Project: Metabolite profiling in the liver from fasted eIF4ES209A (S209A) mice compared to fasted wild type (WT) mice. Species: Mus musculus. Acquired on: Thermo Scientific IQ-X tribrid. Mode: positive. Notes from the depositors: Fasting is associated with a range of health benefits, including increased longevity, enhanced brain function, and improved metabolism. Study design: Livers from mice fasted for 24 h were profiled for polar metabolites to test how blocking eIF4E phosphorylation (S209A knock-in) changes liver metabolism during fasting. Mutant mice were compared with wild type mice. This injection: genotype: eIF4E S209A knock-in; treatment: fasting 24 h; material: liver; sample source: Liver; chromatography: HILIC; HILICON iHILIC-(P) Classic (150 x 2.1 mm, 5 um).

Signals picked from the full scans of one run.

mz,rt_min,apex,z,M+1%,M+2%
76.039,6.85,8.7e4,-,-,-
666.132,6.85,8.0e4,-,-,-
194.154,6.85,7.7e4,-,-,-
170.086,6.85,7.0e4,-,-,-
347.103,6.85,6.0e4,-,-,-
113.071,6.85,5.0e4,-,-,-
139.111,6.85,4.3e4,-,-,-
246.182,6.88,3.4e5,1,11,-
332.095,6.88,2.4e5,-,-,-
276.155,6.88,1.3e5,-,-,-
288.193,6.88,1.2e5,-,-,-
212.086,6.88,1.1e5,-,-,-
358.163,6.88,1.1e5,-,-,-
866.839,6.88,1.0e5,-,-,-
137.046,6.88,1.0e5,-,-,-
272.113,6.88,9.8e4,-,-,-
342.168,6.88,8.9e4,-,-,-
142.086,6.88,5.0e4,-,-,-
306.155,6.90,4.9e5,1,14,-
229.119,6.90,4.5e5,1,12,-
190.108,6.90,4.5e5,1,10,-
359.204,6.90,4.4e5,-,-,-
148.061,6.90,3.2e5,-,-,-
374.158,6.90,2.7e5,-,-,-
220.064,6.90,2.5e5,-,-,-
389.240,6.90,2.5e5,-,-,-
318.166,6.90,2.4e5,-,-,-
286.140,6.90,2.4e5,-,-,-
429.156,6.90,2.4e5,-,-,-
339.140,6.90,2.4e5,-,-,-
110.071,6.90,2.4e5,-,-,-
265.086,6.90,1.9e5,-,-,-
298.097,6.90,1.8e5,-,-,-
223.093,6.90,1.4e5,-,-,-
150.058,6.90,1.3e5,-,-,-
324.149,6.90,1.3e5,-,-,-
512.155,6.90,1.3e5,-,-,-
342.140,6.90,1.2e5,-,-,-
172.097,6.90,1.1e5,-,-,-
282.101,6.90,1.1e5,-,-,-
130.050,6.90,1.0e5,-,-,-
204.098,6.90,9.9e4,-,-,-
245.114,6.90,9.5e4,-,-,-
126.055,6.90,7.5e4,-,-,-
867.239,6.90,6.5e4,-,-,-
208.064,6.90,6.4e4,-,-,-
806.569,6.90,6.2e4,1,59,-
235.064,6.90,6.1e4,-,-,-
166.072,6.90,5.8e4,-,-,-
270.065,6.90,5.7e4,-,-,-
123.085,6.90,5.4e4,-,-,-
220.093,6.90,5.2e4,-,-,-
866.636,6.90,5.0e4,-,-,-
228.232,6.90,4.2e4,-,-,-
178.071,6.90,4.0e4,-,-,-
147.113,6.90,4.0e4,-,-,-
91.052,6.90,3.9e4,-,-,-
198.209,6.90,3.8e4,-,-,-
297.112,6.93,5.3e5,-,-,-
184.073,6.93,5.1e5,-,-,-
261.120,6.93,5.0e5,-,-,-
284.134,6.93,4.9e5,1,13,-
85.028,6.93,4.5e5,-,-,-
145.050,6.93,3.7e5,-,-,-
344.147,6.93,3.0e5,-,-,-
308.091,6.93,2.9e5,-,-,-
247.129,6.93,2.8e5,-,-,-
127.039,6.93,2.6e5,-,-,-
97.028,6.93,2.6e5,-,-,-
231.098,6.93,2.3e5,-,-,-
294.137,6.93,2.1e5,-,-,-
380.156,6.93,2.0e5,-,-,-
88.076,6.93,1.9e5,-,-,-
362.102,6.93,1.8e5,-,-,-
328.152,6.93,1.7e5,-,-,-
227.103,6.93,1.7e5,-,-,-
218.102,6.93,1.6e5,-,-,-
130.123,6.93,1.5e5,-,-,-
200.092,6.93,1.5e5,-,-,-
348.166,6.93,1.3e5,-,-,-
133.032,6.93,1.3e5,-,-,-
356.148,6.93,1.3e5,-,-,-
341.139,6.93,1.2e5,-,-,-
370.198,6.93,1.2e5,-,-,-
105.068,6.93,1.2e5,-,-,-
163.060,6.93,9.1e4,-,-,-
289.177,6.93,9.1e4,-,-,-
109.028,6.93,8.1e4,-,-,-
96.044,6.93,6.7e4,-,-,-
98.060,6.93,6.0e4,-,-,-
245.107,6.93,6.0e4,-,-,-
338.181,6.93,5.2e4,-,-,-
193.003,6.93,5.1e4,-,-,-
759.573,6.93,4.5e4,-,-,-
138.066,6.93,4.2e4,-,-,-
232.014,6.93,4.1e4,-,-,-
155.154,6.93,4.0e4,-,-,-
496.340,6.93,3.7e4,-,-,-
86.060,6.96,4.3e5,-,-,-
207.019,6.96,4.8e4,-,-,-
